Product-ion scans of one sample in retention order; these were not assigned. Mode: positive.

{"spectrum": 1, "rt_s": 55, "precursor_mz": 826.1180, "peakList": [[188.0707, 284], [189.0748, 34], [205.0976, 181], [622.0288, 999], [623.0313, 148]]}

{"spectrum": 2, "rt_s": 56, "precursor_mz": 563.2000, "peakList": [[146.0605, 92], [159.0935, 41], [188.0709, 999], [189.0754, 134], [205.0972, 316], [206.1005, 37]]}

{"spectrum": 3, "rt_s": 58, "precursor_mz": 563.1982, "peakList": [[146.0597, 120], [188.0708, 999], [189.0739, 129], [205.0969, 292], [206.1017, 56]]}

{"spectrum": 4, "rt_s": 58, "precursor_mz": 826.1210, "peakList": [[188.0710, 269], [205.0977, 170], [622.0285, 999], [623.0325, 169]]}

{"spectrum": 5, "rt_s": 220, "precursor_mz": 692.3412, "peakList": [[72.0826, 24], [84.0819, 23], [110.0719, 49], [129.1019, 65], [130.0490, 22], [159.0917, 40], [159.1127, 27], [207.1159, 23], [228.1319, 29], [230.0836, 27], [235.0904, 45], [243.1073, 22], [284.1353, 23], [308.1365, 36], [325.1635, 32], [330.1327, 22], [384.1927, 31], [391.1707, 24], [398.2118, 29], [522.2719, 27], [575.3028, 30], [623.3120, 25], [634.8239, 23], [670.8394, 24], [671.3184, 23], [675.3266, 39], [676.3462, 24], [683.3339, 29], [683.8300, 24], [689.3427, 22], [692.3408, 999]]}

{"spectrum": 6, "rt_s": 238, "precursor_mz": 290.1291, "peakList": [[120.0799, 27], [130.0644, 279], [131.0699, 58], [132.0483, 31], [144.0796, 58], [221.1058, 27], [222.0939, 43], [235.0857, 79], [248.0971, 51], [249.1013, 463], [250.1049, 73], [275.1037, 34], [290.1290, 999]]}

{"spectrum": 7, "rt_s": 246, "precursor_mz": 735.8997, "peakList": [[72.0822, 49], [86.0966, 63], [110.0712, 36], [120.0816, 43], [129.1024, 185], [133.0860, 62], [136.0753, 447], [157.0950, 34], [167.0830, 42], [185.0929, 72], [192.1024, 41], [216.0979, 49], [233.1492, 202], [237.1238, 226], [243.1342, 37], [265.1184, 360], [266.1180, 37], [280.1666, 47], [311.1705, 999], [312.1732, 172], [339.1656, 998], [340.1698, 161], [378.2031, 153], [396.2147, 156], [397.2163, 37], [474.2352, 107], [502.2280, 258], [503.2253, 52], [585.2650, 72], [603.2762, 289], [604.2776, 113], [634.8294, 47], [716.3638, 109], [717.3632, 38], [734.3641, 35], [735.9009, 61]]}

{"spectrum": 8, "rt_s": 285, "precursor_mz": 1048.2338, "peakList": [[86.0972, 115], [129.1038, 79], [159.0932, 100], [185.0930, 57], [197.1281, 55], [203.1037, 146], [214.1560, 80], [231.0979, 456], [232.1012, 112], [242.1507, 268], [258.1436, 54], [299.1641, 55], [323.1691, 85], [327.2025, 57], [344.1814, 309], [345.1824, 100], [361.2081, 110], [412.2560, 59], [430.2658, 999], [431.2704, 259], [454.2172, 69], [472.2372, 445], [473.2409, 77], [529.3330, 186], [530.3367, 75], [567.3228, 103], [585.3224, 190], [586.3214, 97], [642.3363, 76], [711.3734, 86], [715.4099, 56], [729.3725, 152], [730.3744, 65], [763.9159, 85], [942.4960, 58], [1048.2271, 157]]}

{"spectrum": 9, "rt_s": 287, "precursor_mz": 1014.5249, "peakList": [[86.0979, 90], [120.0757, 56], [147.0746, 67], [200.1409, 45], [229.1153, 103], [246.1457, 94], [256.1433, 86], [283.1419, 44], [284.1408, 108], [285.1378, 72], [341.1595, 80], [343.1618, 500], [344.1592, 90], [411.2572, 59], [428.1927, 95], [428.2540, 59], [456.2458, 113], [457.2486, 55], [541.2791, 48], [553.2872, 47], [559.2887, 999], [560.2918, 339], [561.2910, 55], [770.4589, 51], [786.3965, 50], [796.4019, 49], [1012.5211, 61], [1014.5225, 189]]}

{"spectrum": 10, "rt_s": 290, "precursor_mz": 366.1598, "peakList": [[130.0644, 54], [222.0892, 55], [248.0904, 44], [249.1036, 148], [250.1077, 28], [275.1049, 215], [276.1147, 33], [288.1131, 50], [366.1591, 999]]}

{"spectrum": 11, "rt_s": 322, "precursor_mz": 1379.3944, "peakList": [[201.1230, 136], [219.1342, 400], [240.1345, 137], [242.1144, 115], [260.1241, 121], [299.1708, 157], [341.1862, 106], [359.1914, 193], [377.2028, 165], [400.2172, 123], [425.2384, 456], [453.2351, 999], [454.2350, 179], [460.2384, 139], [478.2516, 339], [566.3165, 874], [567.3234, 211], [612.3320, 151], [671.3566, 111], [694.3746, 351], [751.3983, 847], [752.3989, 218], [763.3818, 231], [768.3904, 120], [786.3972, 110], [864.4838, 472], [865.4850, 261], [866.4769, 106], [885.4521, 113], [925.4831, 113], [965.5319, 229], [966.5292, 171], [1004.5294, 303], [1005.5337, 159], [1235.6571, 122], [1322.6832, 117]]}

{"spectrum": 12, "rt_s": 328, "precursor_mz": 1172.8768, "peakList": [[86.0973, 128], [189.1219, 118], [228.1341, 67], [284.1620, 109], [299.1695, 107], [340.1498, 199], [342.1780, 76], [398.1978, 73], [425.2393, 658], [426.2398, 100], [453.2345, 999], [454.2352, 168], [481.2315, 87], [499.2519, 80], [538.3234, 71], [566.3181, 653], [567.3227, 287], [568.3231, 75], [612.3411, 85], [670.3487, 83], [673.4062, 140], [694.3780, 174], [695.3806, 91], [751.3947, 300], [752.3995, 234], [785.4115, 67], [864.4851, 168], [865.4836, 129], [913.4688, 92], [930.5324, 273], [931.5055, 77], [931.5482, 74], [965.5250, 149], [966.5375, 120], [983.5203, 77], [1031.5839, 238]]}

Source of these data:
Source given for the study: food metagenome
Instrument: maXis
Preparation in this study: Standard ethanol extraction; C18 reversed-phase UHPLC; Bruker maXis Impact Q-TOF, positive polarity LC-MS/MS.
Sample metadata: treatment: cooked; extract: ethanol; method: C18 RP-UHPLC, positive mode, maXis Impact; material: mushroom
Study: GFOP - Food - Plate12 fruit vegetable
Accession: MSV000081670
